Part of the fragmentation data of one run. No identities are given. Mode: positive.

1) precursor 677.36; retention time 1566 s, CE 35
DOMINANT [70-100%] at m/z 411.33.
MAJOR [30-70%] at m/z 429.19.
MINOR [10-30%] at m/z 285.31, 393.31, 659.31.
TRACE [0-10%] at m/z 286.20, 319.01, 501.27, 514.20, 543.65, 615.22, 627.22, 645.31, 657.26.

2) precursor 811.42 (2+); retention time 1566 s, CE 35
DOMINANT [70-100%] at m/z 736.91.
MAJOR [30-70%] at m/z 680.48.
MINOR [10-30%] at m/z 666.22, 722.93, 788.43, 1165.61.
TRACE [0-10%] at m/z 679.74, 737.95, 793.82, 1065.56, 1066.48, 1164.54, 1166.56, 1222.51.

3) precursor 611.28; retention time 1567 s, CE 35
DOMINANT [70-100%] at m/z 399.24, 449.24, 450.27.
MAJOR [30-70%] at m/z 361.19, 362.11, 363.07, 397.18, 398.23, 579.24.
MINOR [10-30%] at m/z 195.17, 366.22, 367.32, 369.24, 438.14, 448.25.
TRACE [0-10%] at m/z 196.12, 197.15, 236.24, 237.25, 350.27, 365.28, 368.15, 370.24, 436.05, 437.17, 525.04, 578.26, 593.07, 594.21.

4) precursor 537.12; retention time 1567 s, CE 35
DOMINANT [70-100%] at m/z 361.07.

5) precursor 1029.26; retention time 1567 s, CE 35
DOMINANT [70-100%] at m/z 995.61.
MAJOR [30-70%] at m/z 982.38, 997.79, 1001.10, 1005.19, 1009.71.
MINOR [10-30%] at m/z 954.26, 965.19, 965.88, 979.91, 981.25, 985.28, 986.10, 987.34, 990.15, 990.97, 992.86, 994.07, 996.47, 998.64, 1000.42, 1002.22, 1006.63, 1007.50, 1008.21, 1012.89.
TRACE [0-10%] at m/z 955.05, 960.67, 968.43, 983.46, 991.64, 1002.93, 1004.44, 1005.83, 1010.52, 1011.30.

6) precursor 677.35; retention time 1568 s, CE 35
DOMINANT [70-100%] at m/z 411.39.
MAJOR [30-70%] at m/z 429.34.
MINOR [10-30%] at m/z 393.30, 627.29, 645.11, 654.63.
TRACE [0-10%] at m/z 233.40, 271.16, 285.14, 286.22, 287.30, 375.41, 383.22, 410.76, 492.34, 523.88, 541.20, 587.21, 609.00, 615.18, 617.25, 630.06, 641.37, 645.72, 659.15.

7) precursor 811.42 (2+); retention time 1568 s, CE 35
DOMINANT [70-100%] at m/z 736.76.
MAJOR [30-70%] at m/z 680.59, 737.47.
MINOR [10-30%] at m/z 666.21, 679.98, 722.78, 788.26, 793.62, 1165.48.
TRACE [0-10%] at m/z 666.99, 723.54, 728.20, 788.95, 995.39, 1065.42, 1066.49, 1164.48, 1166.49, 1221.49, 1222.49.

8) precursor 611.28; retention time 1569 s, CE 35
DOMINANT [70-100%] at m/z 398.24, 399.19, 450.25.
MAJOR [30-70%] at m/z 361.19, 363.17, 397.25, 449.22, 579.35.
MINOR [10-30%] at m/z 195.08, 362.07, 365.23, 366.35, 438.29, 448.28.
TRACE [0-10%] at m/z 196.21, 224.02, 236.20, 237.25, 367.29, 368.19, 369.27, 370.19, 436.20, 437.23, 525.08, 561.79, 578.27, 593.17, 594.38.

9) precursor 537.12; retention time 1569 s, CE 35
DOMINANT [70-100%] at m/z 361.12.

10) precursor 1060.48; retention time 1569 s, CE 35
DOMINANT [70-100%] at m/z 752.35, 928.31.
MINOR [10-30%] at m/z 572.36, 734.17, 766.38.
TRACE [0-10%] at m/z 590.28, 872.07, 910.43, 1027.49.

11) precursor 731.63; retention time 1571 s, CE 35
DOMINANT [70-100%] at m/z 688.96, 693.13.
MAJOR [30-70%] at m/z 229.22, 666.44, 685.72, 709.75.
MINOR [10-30%] at m/z 340.17, 543.91, 549.27, 557.61, 558.47, 586.35, 615.71, 638.79, 644.60, 661.76, 678.63, 681.94, 684.58, 694.01, 695.28, 699.12, 702.25, 707.15, 708.72, 711.56, 712.82, 714.62, 716.56, 717.65, 718.67, 720.76.
TRACE [0-10%] at m/z 578.26, 643.19, 704.73, 719.61.

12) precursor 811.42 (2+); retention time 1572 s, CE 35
DOMINANT [70-100%] at m/z 736.72.
MAJOR [30-70%] at m/z 680.15.
MINOR [10-30%] at m/z 666.21, 680.94, 722.79, 737.47, 788.24, 1165.45.
TRACE [0-10%] at m/z 666.83, 671.45, 723.47, 727.78, 728.57, 789.03, 793.24, 793.94, 995.44, 1065.36, 1066.44, 1164.44, 1166.60, 1221.49, 1222.57, 1223.57.

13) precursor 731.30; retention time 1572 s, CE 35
DOMINANT [70-100%] at m/z 693.30.
MAJOR [30-70%] at m/z 661.67, 699.06, 709.56, 719.85.
MINOR [10-30%] at m/z 229.13, 543.90, 549.73, 557.96, 586.37, 587.09, 644.46, 666.18, 675.01, 687.58, 688.60, 689.26, 701.20, 715.44.
TRACE [0-10%] at m/z 358.22, 382.35, 549.04, 559.30, 612.45, 616.27, 626.52, 634.00, 649.39, 676.86, 682.25, 690.37, 696.22, 702.18, 706.65, 711.90, 713.67.

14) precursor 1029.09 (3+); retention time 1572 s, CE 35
DOMINANT [70-100%] at m/z 1005.13, 1007.05, 1211.39, 1214.87.
MAJOR [30-70%] at m/z 990.01, 990.94, 993.22, 995.47, 998.20, 999.12, 1000.97, 1002.00, 1007.94, 1008.90, 1010.10, 1052.81, 1164.90, 1165.80, 1169.48, 1177.10, 1183.13, 1184.31, 1185.88, 1190.77, 1193.02, 1194.53, 1196.78, 1199.35, 1204.91, 1208.12, 1209.85, 1411.45, 1432.65, 1436.29, 1443.84, 1453.29.

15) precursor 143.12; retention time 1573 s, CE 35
DOMINANT [70-100%] at m/z 125.21.
TRACE [0-10%] at m/z 102.22, 122.06, 122.82.

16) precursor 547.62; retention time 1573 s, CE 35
DOMINANT [70-100%] at m/z 424.91, 522.86.
MAJOR [30-70%] at m/z 503.70, 504.37.
MINOR [10-30%] at m/z 345.86, 366.39, 383.82, 466.94, 473.90, 485.97, 494.91, 533.85, 536.15.
TRACE [0-10%] at m/z 299.36, 365.17, 374.86, 403.14, 407.09, 420.21, 421.24, 449.18, 451.38, 463.21, 469.55, 482.13, 486.95, 488.16, 495.88, 497.52, 505.06, 512.75, 527.90, 532.19, 535.15, 536.97, 538.75.

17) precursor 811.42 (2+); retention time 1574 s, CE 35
DOMINANT [70-100%] at m/z 736.76.
MAJOR [30-70%] at m/z 680.18.
MINOR [10-30%] at m/z 666.24, 680.87, 722.99, 737.45, 788.38, 793.73, 1165.56.
TRACE [0-10%] at m/z 666.87, 728.08, 994.53, 995.44, 1065.45, 1066.45, 1164.53, 1166.50, 1221.51, 1222.49.

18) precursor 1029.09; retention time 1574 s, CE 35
DOMINANT [70-100%] at m/z 1001.23, 1004.94, 1009.77.
MAJOR [30-70%] at m/z 988.61, 995.92, 1007.79.
MINOR [10-30%] at m/z 977.21, 989.63, 994.71, 998.07, 1005.73, 1012.54, 1014.43.

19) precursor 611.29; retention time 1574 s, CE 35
DOMINANT [70-100%] at m/z 399.28, 450.17.
MAJOR [30-70%] at m/z 397.21, 398.23, 449.20, 579.29.
MINOR [10-30%] at m/z 195.12, 437.14, 438.24, 448.12.
TRACE [0-10%] at m/z 196.19, 197.19, 236.21, 237.25, 355.33, 361.18, 363.20, 365.14, 366.18, 367.18, 368.32, 369.22, 370.29, 434.95, 436.15, 578.39, 593.15, 594.32.

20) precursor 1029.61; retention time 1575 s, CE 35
DOMINANT [70-100%] at m/z 990.27, 991.66, 995.45, 996.08, 1001.50, 1004.60, 1005.63, 1008.04.
MAJOR [30-70%] at m/z 990.90, 1002.31, 1008.81, 1010.19, 1016.03.

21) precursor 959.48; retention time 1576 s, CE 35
DOMINANT [70-100%] at m/z 797.34.
MINOR [10-30%] at m/z 515.15, 877.54, 881.68, 941.18.
TRACE [0-10%] at m/z 310.27, 345.08, 360.79, 449.33, 455.38, 483.17, 620.28, 668.05, 780.12, 781.12, 855.61, 880.04.

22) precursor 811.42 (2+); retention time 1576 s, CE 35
DOMINANT [70-100%] at m/z 736.74.
MAJOR [30-70%] at m/z 680.51, 737.50.
MINOR [10-30%] at m/z 666.36, 722.76, 788.70, 1066.40, 1165.45.
TRACE [0-10%] at m/z 679.79, 723.40, 728.10, 793.46, 995.45, 1065.36, 1164.58, 1166.48, 1221.50, 1222.51.

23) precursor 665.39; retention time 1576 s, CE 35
DOMINANT [70-100%] at m/z 471.18.
MAJOR [30-70%] at m/z 345.24, 453.38, 589.05, 613.98, 633.21, 639.54, 647.14, 656.96.
MINOR [10-30%] at m/z 246.95, 291.21, 346.16, 380.83, 425.36, 434.91, 435.69, 493.77, 508.31, 541.60, 550.23, 552.80, 564.82, 573.00, 609.08, 621.10, 628.84, 650.52.
TRACE [0-10%] at m/z 203.15, 237.18, 262.17, 432.22, 482.20, 485.14, 525.22, 579.44, 622.65.

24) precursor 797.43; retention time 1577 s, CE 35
DOMINANT [70-100%] at m/z 711.26, 719.34, 762.60, 766.57.
MAJOR [30-70%] at m/z 397.28, 621.41, 635.13, 645.08, 666.23, 711.90, 726.28, 743.16, 769.71, 777.75.
MINOR [10-30%] at m/z 293.42, 321.83, 337.98, 423.92, 438.17, 459.50, 471.26, 483.52, 616.64, 629.09, 644.47, 722.96, 747.27, 748.79, 755.82, 757.26, 764.32, 781.83, 782.87.
TRACE [0-10%] at m/z 435.43, 525.10, 723.80.

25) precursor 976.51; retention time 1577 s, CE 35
DOMINANT [70-100%] at m/z 907.84, 949.62.
MAJOR [30-70%] at m/z 638.43, 814.34, 932.23, 941.80.
MINOR [10-30%] at m/z 369.97, 498.54, 531.55, 542.33, 754.39, 810.50, 811.45, 958.57.
TRACE [0-10%] at m/z 532.37.

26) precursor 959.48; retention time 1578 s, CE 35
DOMINANT [70-100%] at m/z 494.34, 514.95, 761.31, 797.13, 798.63, 941.48.
MAJOR [30-70%] at m/z 291.18, 438.56, 729.68, 779.15, 915.36, 923.56.
MINOR [10-30%] at m/z 375.07, 483.22, 556.38.

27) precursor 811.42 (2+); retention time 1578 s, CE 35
DOMINANT [70-100%] at m/z 736.91.
MAJOR [30-70%] at m/z 680.38.
MINOR [10-30%] at m/z 666.17, 722.71, 788.54, 1165.38.
TRACE [0-10%] at m/z 666.95, 723.41, 728.03, 737.92, 793.65, 995.52, 1065.44, 1066.51, 1164.40, 1166.53, 1221.80, 1222.55.

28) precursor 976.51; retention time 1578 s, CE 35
DOMINANT [70-100%] at m/z 865.68.
MINOR [10-30%] at m/z 389.38, 466.53, 507.69, 813.98, 814.59, 883.46, 919.19, 947.50, 958.36.
TRACE [0-10%] at m/z 489.98, 651.81, 821.57, 863.29, 902.22, 926.29, 932.39.

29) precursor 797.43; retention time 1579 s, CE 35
DOMINANT [70-100%] at m/z 499.41, 726.15, 778.62.
MAJOR [30-70%] at m/z 500.01, 543.86, 593.95, 690.87, 713.40, 720.93, 734.83, 738.28, 741.26, 749.96, 769.51, 785.08.
MINOR [10-30%] at m/z 441.51, 452.66, 513.09, 591.85, 601.34, 606.39, 642.10, 650.23, 665.36, 677.25, 682.28, 740.17, 750.62, 752.21, 761.02, 779.38.
TRACE [0-10%] at m/z 453.36, 482.85, 629.30, 693.95, 772.88.

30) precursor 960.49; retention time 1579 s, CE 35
DOMINANT [70-100%] at m/z 798.48, 925.97.
MAJOR [30-70%] at m/z 937.93.
MINOR [10-30%] at m/z 469.65, 549.43, 762.72, 779.39, 783.40, 847.48, 848.67, 861.83, 942.10.
TRACE [0-10%] at m/z 916.19.

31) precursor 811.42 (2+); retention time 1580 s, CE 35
DOMINANT [70-100%] at m/z 736.71.
MAJOR [30-70%] at m/z 680.22, 737.52.
MINOR [10-30%] at m/z 666.49, 680.99, 723.06, 788.52, 793.71, 1066.43, 1164.48, 1165.46, 1222.59.
TRACE [0-10%] at m/z 308.20, 665.82, 728.16, 802.10, 995.46, 1065.46, 1067.48, 1166.56, 1221.58.

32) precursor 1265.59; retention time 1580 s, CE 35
DOMINANT [70-100%] at m/z 1244.63.
MAJOR [30-70%] at m/z 1064.89.
MINOR [10-30%] at m/z 433.91, 499.51, 1059.11, 1127.13, 1222.61, 1229.30, 1248.61.
TRACE [0-10%] at m/z 1016.29.

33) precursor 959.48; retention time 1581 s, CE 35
DOMINANT [70-100%] at m/z 927.18.
MAJOR [30-70%] at m/z 480.05, 494.52, 653.89, 725.22, 762.68, 861.32, 939.71.
MINOR [10-30%] at m/z 294.12, 347.45, 691.49, 707.27.

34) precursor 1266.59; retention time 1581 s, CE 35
DOMINANT [70-100%] at m/z 807.48.
MAJOR [30-70%] at m/z 602.20, 1081.56, 1096.19, 1100.20, 1243.74, 1248.60.
MINOR [10-30%] at m/z 370.46, 1036.54.

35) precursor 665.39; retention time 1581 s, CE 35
DOMINANT [70-100%] at m/z 614.94, 647.32.
MAJOR [30-70%] at m/z 285.22, 345.07, 465.25, 503.50, 533.04, 542.77, 628.79, 636.29.
MINOR [10-30%] at m/z 311.56, 330.01, 362.11, 375.25, 398.84, 413.40, 448.27, 488.65, 489.65, 498.04, 504.18, 577.03, 615.59, 618.55, 625.77, 635.24.
TRACE [0-10%] at m/z 215.08, 253.37, 365.57, 416.99, 453.04, 521.10, 593.48, 621.80, 633.53, 653.41.

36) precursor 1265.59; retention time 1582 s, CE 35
DOMINANT [70-100%] at m/z 1228.97, 1241.63.
MAJOR [30-70%] at m/z 498.05, 689.81.

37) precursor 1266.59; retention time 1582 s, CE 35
DOMINANT [70-100%] at m/z 795.22, 1226.11.
MAJOR [30-70%] at m/z 491.21, 714.28, 1007.96, 1156.32, 1229.63, 1231.44, 1233.06.
MINOR [10-30%] at m/z 404.17, 634.27, 754.37, 757.52, 812.48, 816.01, 951.47, 1109.72, 1122.48, 1164.31, 1188.51, 1194.98, 1232.43, 1248.34.
TRACE [0-10%] at m/z 1238.82.

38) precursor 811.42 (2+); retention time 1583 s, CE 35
DOMINANT [70-100%] at m/z 736.77.
MAJOR [30-70%] at m/z 680.17, 737.52.
MINOR [10-30%] at m/z 680.83, 722.81, 788.48, 1165.47.
TRACE [0-10%] at m/z 665.91, 666.53, 681.43, 723.44, 728.05, 793.31, 794.00, 801.97, 1065.45, 1066.49, 1164.49, 1166.40, 1221.75, 1222.50, 1223.59.

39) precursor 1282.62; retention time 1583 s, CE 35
DOMINANT [70-100%] at m/z 1071.78, 1120.69.
MINOR [10-30%] at m/z 940.11.

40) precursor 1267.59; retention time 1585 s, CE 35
DOMINANT [70-100%] at m/z 1086.77, 1168.33.
MINOR [10-30%] at m/z 1173.71, 1245.08.

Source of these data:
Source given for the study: Spinacia oleracea
Mass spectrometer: LTQ-FT (Thermo Fisher Scientific)
Sample: organism: Spinacia oleracea; cultivar: Kanaji; tissue: leaf
Data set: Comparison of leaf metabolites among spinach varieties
